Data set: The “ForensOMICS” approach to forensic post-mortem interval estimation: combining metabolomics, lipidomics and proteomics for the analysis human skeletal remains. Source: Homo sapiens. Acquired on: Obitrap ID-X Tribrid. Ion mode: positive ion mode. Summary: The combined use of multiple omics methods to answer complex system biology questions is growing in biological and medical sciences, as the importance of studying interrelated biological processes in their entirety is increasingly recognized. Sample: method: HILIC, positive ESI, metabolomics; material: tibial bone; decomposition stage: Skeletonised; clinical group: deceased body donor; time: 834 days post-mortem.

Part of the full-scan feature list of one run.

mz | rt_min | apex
355.2583 | 2.78 | 1.2e5
120.0803 | 2.78 | 1.1e5
398.2028 | 2.78 | 9.8e4
320.1595 | 2.78 | 8.3e4
196.1074 | 2.78 | 6.4e4
149.0955 | 2.78 | 5.4e4
233.0912 | 2.78 | 5.4e4
229.1174 | 2.78 | 5.3e4
449.4092 | 2.79 | 3.0e5
803.9895 | 2.79 | 1.5e5
227.1383 | 2.79 | 1.3e5
167.1061 | 2.79 | 9.7e4
272.0997 | 2.79 | 9.6e4
638.9710 | 2.79 | 7.9e4
272.1232 | 2.79 | 7.3e4
157.0966 | 2.79 | 5.8e4
227.1494 | 2.79 | 5.2e4
793.0617 | 2.79 | 5.2e4
812.5030 | 2.80 | 2.6e5
449.6232 | 2.80 | 1.6e5
427.3883 | 2.80 | 1.6e5
290.2065 | 2.80 | 1.3e5
667.8942 | 2.80 | 9.0e4
645.8818 | 2.80 | 7.9e4
279.1307 | 2.80 | 7.8e4
795.4776 | 2.80 | 7.7e4
216.1335 | 2.80 | 7.7e4
253.1902 | 2.80 | 7.1e4
685.9313 | 2.80 | 6.7e4
413.2386 | 2.80 | 6.6e4
452.3935 | 2.80 | 6.2e4
858.5986 | 2.80 | 5.7e4
844.0821 | 2.80 | 5.6e4
242.1127 | 2.81 | 2.9e5
726.5216 | 2.81 | 2.7e5
267.1306 | 2.81 | 2.6e5
804.4901 | 2.81 | 2.6e5
264.0945 | 2.81 | 2.5e5
197.0914 | 2.81 | 2.3e5
732.9603 | 2.81 | 2.1e5
303.2016 | 2.81 | 1.9e5
211.1070 | 2.81 | 1.9e5
379.1584 | 2.81 | 1.8e5
357.1761 | 2.81 | 1.7e5
860.6640 | 2.81 | 1.7e5
169.0965 | 2.81 | 1.5e5
992.7424 | 2.81 | 1.5e5
458.6232 | 2.81 | 1.4e5
526.4299 | 2.81 | 1.2e5
727.0231 | 2.81 | 1.2e5
593.0862 | 2.81 | 1.1e5
208.1074 | 2.81 | 1.1e5
171.1122 | 2.81 | 1.1e5
640.5339 | 2.81 | 1.0e5
788.6065 | 2.81 | 8.9e4
183.0757 | 2.81 | 8.5e4
689.9079 | 2.81 | 8.4e4
539.3824 | 2.81 | 8.0e4
180.1013 | 2.81 | 7.9e4
700.5546 | 2.81 | 7.9e4
744.5809 | 2.81 | 7.5e4
200.1023 | 2.81 | 7.2e4
536.4017 | 2.81 | 7.2e4
255.1330 | 2.81 | 7.1e4
656.5285 | 2.81 | 6.6e4
402.2335 | 2.81 | 6.6e4
655.0783 | 2.81 | 6.5e4
512.4137 | 2.81 | 6.5e4
324.1539 | 2.81 | 6.4e4
612.5024 | 2.81 | 6.3e4
178.1219 | 2.81 | 6.3e4
209.0912 | 2.81 | 6.2e4
209.1277 | 2.81 | 5.8e4
562.3413 | 2.81 | 5.6e4
450.2917 | 2.81 | 5.5e4
416.2130 | 2.81 | 5.3e4
342.2118 | 2.81 | 5.2e4
116.0701 | 2.82 | 1.2e5
264.1310 | 2.83 | 6.5e4
122.0362 | 2.83 | 5.2e4
509.3269 | 2.84 | 2.5e5
242.1490 | 2.84 | 2.1e5
210.1229 | 2.84 | 2.1e5
488.3072 | 2.84 | 1.9e5
473.2979 | 2.84 | 1.6e5
341.2425 | 2.84 | 1.5e5
349.1833 | 2.84 | 1.3e5
183.1121 | 2.84 | 1.3e5
636.7780 | 2.84 | 1.2e5
487.9732 | 2.84 | 1.1e5
170.1030 | 2.84 | 1.0e5
534.3864 | 2.84 | 9.3e4
607.7616 | 2.84 | 9.0e4
254.1490 | 2.84 | 8.8e4
310.1751 | 2.84 | 8.7e4
240.1334 | 2.84 | 8.5e4
297.1527 | 2.84 | 8.4e4
711.4487 | 2.84 | 8.2e4
667.4233 | 2.84 | 8.1e4
127.0578 | 2.84 | 8.0e4
469.3595 | 2.84 | 7.8e4
158.1646 | 2.84 | 7.7e4
612.4242 | 2.84 | 7.5e4
103.9551 | 2.84 | 6.6e4
298.1851 | 2.84 | 6.6e4
251.1842 | 2.84 | 6.5e4
488.6425 | 2.84 | 6.5e4
568.4764 | 2.84 | 6.3e4
135.0547 | 2.84 | 5.9e4
371.1918 | 2.84 | 5.8e4
689.4364 | 2.84 | 5.8e4
184.9848 | 2.84 | 5.4e4
250.1153 | 2.85 | 2.9e5
502.6486 | 2.85 | 7.4e4
284.1596 | 2.86 | 1.9e5
507.2431 | 2.86 | 1.3e5
224.0999 | 2.86 | 1.0e5
172.1325 | 2.86 | 7.4e4
517.3232 | 2.86 | 6.9e4
243.1329 | 2.86 | 6.6e4
437.2347 | 2.86 | 6.0e4
212.1385 | 2.86 | 5.9e4
755.9457 | 2.86 | 5.4e4
597.7489 | 2.86 | 5.2e4
204.1222 | 2.87 | 2.7e5
323.1681 | 2.87 | 2.4e5
238.0789 | 2.87 | 1.9e5
805.4942 | 2.87 | 1.0e5
447.2228 | 2.87 | 9.3e4
129.1017 | 2.87 | 8.7e4
301.1859 | 2.87 | 8.7e4
509.6614 | 2.87 | 8.0e4
138.0544 | 2.87 | 7.9e4
280.1260 | 2.87 | 7.5e4
532.0001 | 2.87 | 7.3e4
568.3979 | 2.87 | 6.3e4
219.1735 | 2.87 | 5.4e4
799.5007 | 2.87 | 5.2e4
198.1229 | 2.88 | 1.0e5
142.0493 | 2.90 | 1.1e5
338.1676 | 2.90 | 1.1e5
312.1539 | 2.90 | 1.0e5
316.1855 | 2.90 | 7.8e4
203.1019 | 2.90 | 6.3e4
269.0523 | 2.90 | 5.9e4
454.2650 | 2.90 | 5.4e4
236.1636 | 2.91 | 3.6e5
199.0706 | 2.91 | 1.1e5
114.0544 | 2.91 | 1.0e5
276.1543 | 2.91 | 8.8e4
399.3572 | 2.91 | 7.9e4
129.1381 | 2.91 | 5.4e4
173.4618 | 2.92 | 3.0e5
130.0857 | 2.92 | 2.9e5
142.0857 | 2.92 | 1.2e5
256.1169 | 2.92 | 1.0e5
171.0757 | 2.92 | 7.0e4
184.1073 | 2.92 | 1.8e5
110.0596 | 2.92 | 1.4e5
327.2266 | 2.93 | 2.3e5
300.2886 | 2.93 | 1.3e5
282.2781 | 2.93 | 8.1e4
907.5600 | 2.94 | 3.4e5
350.1678 | 2.94 | 1.4e5
328.1856 | 2.94 | 1.2e5
139.1224 | 2.94 | 9.9e4
310.1250 | 2.94 | 9.5e4
293.1576 | 2.94 | 9.1e4
344.1920 | 2.94 | 7.0e4
143.1173 | 2.94 | 6.3e4
278.1102 | 2.94 | 5.7e4
385.2552 | 2.94 | 5.6e4
784.4872 | 2.94 | 5.2e4
365.1426 | 2.95 | 1.8e5
626.7297 | 2.95 | 1.1e5
308.1208 | 2.95 | 1.1e5
294.1423 | 2.95 | 6.7e4
344.2421 | 2.95 | 6.5e4
166.0856 | 2.95 | 5.5e4
388.2184 | 2.95 | 5.5e4
286.1387 | 2.96 | 2.0e5
343.1605 | 2.96 | 1.9e5
384.2351 | 2.96 | 1.9e5
191.0920 | 2.96 | 1.5e5
227.1858 | 2.96 | 9.4e4
324.1523 | 2.96 | 7.2e4
351.1650 | 2.96 | 7.1e4
401.2136 | 2.96 | 6.5e4
126.0908 | 2.96 | 5.9e4
272.1586 | 2.96 | 5.8e4
124.0388 | 2.96 | 5.6e4
160.0962 | 2.97 | 8.7e4
362.2528 | 2.98 | 3.1e5
929.5730 | 2.98 | 2.3e5
300.1543 | 2.98 | 1.5e5
326.2314 | 2.98 | 1.1e5
727.0229 | 2.98 | 8.3e4
322.1364 | 2.98 | 8.1e4
836.5860 | 2.98 | 7.9e4
622.4384 | 2.98 | 7.0e4
252.0948 | 2.98 | 6.9e4
209.1277 | 2.98 | 6.3e4
454.2286 | 2.98 | 5.9e4
213.0862 | 2.98 | 5.6e4
230.1127 | 2.98 | 5.3e4
326.1698 | 2.98 | 5.1e4
669.7529 | 2.99 | 2.9e5
286.1751 | 2.99 | 2.7e5
308.1571 | 2.99 | 2.3e5
313.1856 | 2.99 | 2.2e5
813.5701 | 2.99 | 2.1e5
335.1314 | 2.99 | 1.9e5
951.5859 | 2.99 | 1.8e5
254.1126 | 2.99 | 1.5e5
371.2394 | 2.99 | 1.4e5
421.1688 | 2.99 | 1.4e5
256.1282 | 2.99 | 1.3e5
973.5989 | 2.99 | 1.2e5
684.4281 | 2.99 | 1.2e5
244.2262 | 2.99 | 1.2e5
324.1155 | 2.99 | 1.1e5
328.1144 | 2.99 | 1.1e5
399.1867 | 2.99 | 1.1e5
995.6119 | 2.99 | 1.0e5
214.1177 | 2.99 | 1.0e5
343.1368 | 2.99 | 9.6e4
472.2751 | 2.99 | 9.5e4
822.0691 | 2.99 | 9.5e4
381.2126 | 2.99 | 9.5e4
320.1593 | 2.99 | 9.4e4
474.2329 | 2.99 | 9.1e4
778.5448 | 2.99 | 8.3e4
239.1745 | 2.99 | 8.2e4
583.0734 | 2.99 | 7.9e4
552.4816 | 2.99 | 7.7e4
843.5806 | 2.99 | 7.7e4
518.0806 | 2.99 | 7.6e4
721.5046 | 2.99 | 7.4e4
993.7457 | 2.99 | 7.2e4
336.1521 | 2.99 | 7.0e4
568.4763 | 2.99 | 6.8e4
902.1241 | 2.99 | 6.7e4
517.8289 | 2.99 | 6.6e4
534.3860 | 2.99 | 6.5e4
858.5991 | 2.99 | 6.3e4
513.2658 | 2.99 | 6.1e4
309.1158 | 2.99 | 6.0e4
302.1699 | 2.99 | 5.9e4
342.1415 | 2.99 | 5.9e4
495.2553 | 2.99 | 5.7e4
358.2439 | 2.99 | 5.3e4
280.0893 | 3.00 | 9.2e4
505.2731 | 3.01 | 1.4e5
384.2235 | 3.01 | 1.2e5
272.1232 | 3.01 | 6.3e4
374.2381 | 3.01 | 5.8e4
407.1909 | 3.01 | 5.8e4
134.0708 | 3.01 | 5.7e4
309.1523 | 3.02 | 1.5e5
836.0841 | 3.02 | 1.5e5
264.1310 | 3.02 | 1.5e5
858.0973 | 3.02 | 1.4e5
553.2824 | 3.02 | 1.3e5
321.1529 | 3.02 | 1.3e5
304.1280 | 3.02 | 8.9e4
393.2093 | 3.02 | 8.6e4
363.1632 | 3.02 | 8.3e4
418.2637 | 3.02 | 7.9e4
529.0864 | 3.02 | 5.6e4
242.2106 | 3.03 | 2.9e5
420.2210 | 3.03 | 2.6e5
655.7464 | 3.03 | 2.3e5
814.0720 | 3.03 | 2.2e5
778.0429 | 3.03 | 1.9e5
533.7157 | 3.03 | 1.8e5
299.1703 | 3.03 | 1.8e5
166.0969 | 3.03 | 1.7e5
513.2901 | 3.03 | 1.7e5
306.1050 | 3.03 | 1.6e5
684.7624 | 3.03 | 1.6e5
728.5859 | 3.03 | 1.6e5
406.2052 | 3.03 | 1.5e5
703.5722 | 3.03 | 1.5e5
341.1811 | 3.03 | 1.4e5
699.1035 | 3.03 | 1.3e5
880.1108 | 3.03 | 1.1e5
143.0810 | 3.03 | 1.1e5
601.2924 | 3.03 | 1.1e5
266.1105 | 3.03 | 1.0e5
349.1479 | 3.03 | 9.3e4
656.0800 | 3.03 | 9.1e4
301.1859 | 3.03 | 9.0e4
357.2234 | 3.03 | 8.6e4
471.1944 | 3.03 | 8.5e4
670.7556 | 3.03 | 8.5e4
832.6322 | 3.03 | 8.4e4
594.9443 | 3.03 | 8.4e4
146.0936 | 3.03 | 8.3e4
996.1130 | 3.03 | 8.2e4
901.6218 | 3.03 | 8.0e4
449.2131 | 3.03 | 7.9e4
923.6352 | 3.03 | 7.6e4
100.0752 | 3.03 | 7.0e4
462.2897 | 3.03 | 7.0e4
614.4819 | 3.03 | 6.8e4
409.1683 | 3.03 | 6.7e4
540.4455 | 3.03 | 6.5e4
612.5023 | 3.03 | 6.3e4
346.2765 | 3.03 | 5.9e4
139.0496 | 3.03 | 5.4e4
413.2385 | 3.03 | 5.4e4
141.0654 | 3.03 | 5.2e4
323.1314 | 3.04 | 1.4e5
243.1694 | 3.04 | 7.3e4
112.0388 | 3.04 | 6.4e4
216.0858 | 3.04 | 5.2e4
156.1126 | 3.05 | 2.4e5
371.3264 | 3.06 | 1.9e5
398.2390 | 3.07 | 1.6e5
301.1495 | 3.07 | 9.0e4
134.0959 | 3.07 | 8.2e4
355.1968 | 3.08 | 1.9e5
255.1412 | 3.08 | 1.6e5
298.0959 | 3.08 | 1.5e5
297.1588 | 3.08 | 1.4e5
383.2398 | 3.08 | 1.4e5
340.2586 | 3.08 | 1.3e5
394.2058 | 3.08 | 1.2e5
296.1230 | 3.08 | 1.1e5
242.1127 | 3.08 | 1.1e5
821.5676 | 3.08 | 1.1e5
230.1743 | 3.08 | 9.5e4
258.1440 | 3.08 | 9.2e4
240.0970 | 3.08 | 9.1e4
201.1227 | 3.08 | 8.0e4
247.1433 | 3.08 | 7.2e4
395.1916 | 3.08 | 7.1e4
570.4556 | 3.08 | 7.1e4
298.1386 | 3.08 | 6.9e4
371.1919 | 3.08 | 6.7e4
339.2018 | 3.08 | 6.4e4
328.1967 | 3.08 | 6.4e4
244.1283 | 3.08 | 6.2e4
328.1491 | 3.08 | 6.1e4
337.1859 | 3.08 | 6.0e4
292.1260 | 3.08 | 5.8e4
310.1380 | 3.08 | 5.7e4
524.7069 | 3.08 | 5.4e4
666.4200 | 3.08 | 5.4e4
269.1592 | 3.08 | 5.2e4
534.3103 | 3.09 | 2.8e5
578.3364 | 3.09 | 2.7e5
236.1273 | 3.09 | 2.6e5
140.0701 | 3.09 | 2.3e5
335.2166 | 3.09 | 2.2e5
313.1496 | 3.09 | 2.2e5
300.1544 | 3.09 | 2.0e5
449.2385 | 3.09 | 2.0e5
296.1595 | 3.09 | 1.9e5
622.3622 | 3.09 | 1.9e5
666.3884 | 3.09 | 1.7e5
127.1225 | 3.09 | 1.7e5
367.1970 | 3.09 | 1.7e5
136.1116 | 3.09 | 1.6e5
157.0966 | 3.09 | 1.4e5
399.2229 | 3.09 | 1.3e5
372.2236 | 3.09 | 1.3e5
173.4604 | 3.09 | 1.3e5
526.4296 | 3.09 | 1.2e5
255.1331 | 3.09 | 1.2e5
199.0707 | 3.09 | 1.2e5
261.0949 | 3.09 | 1.2e5
213.1226 | 3.09 | 1.2e5
186.0866 | 3.09 | 1.2e5
183.0758 | 3.09 | 1.2e5
195.1121 | 3.09 | 1.1e5
508.4558 | 3.09 | 1.1e5
539.0483 | 3.09 | 1.1e5
295.1391 | 3.09 | 1.1e5
357.2118 | 3.09 | 1.1e5
710.4143 | 3.09 | 1.1e5
229.1175 | 3.09 | 1.0e5
151.0497 | 3.09 | 1.0e5
358.2075 | 3.09 | 1.0e5
287.1704 | 3.09 | 9.7e4
113.0705 | 3.09 | 9.3e4
258.1075 | 3.09 | 9.0e4
168.0649 | 3.09 | 8.8e4
153.0653 | 3.09 | 8.7e4
401.2023 | 3.09 | 8.7e4
170.0806 | 3.09 | 8.4e4
228.0971 | 3.09 | 8.1e4
386.2389 | 3.09 | 7.3e4
636.4437 | 3.09 | 7.1e4
428.2131 | 3.09 | 6.9e4
268.1646 | 3.09 | 6.9e4
844.0815 | 3.09 | 6.8e4
166.0857 | 3.09 | 6.7e4
367.1602 | 3.09 | 6.6e4
108.0439 | 3.09 | 6.5e4
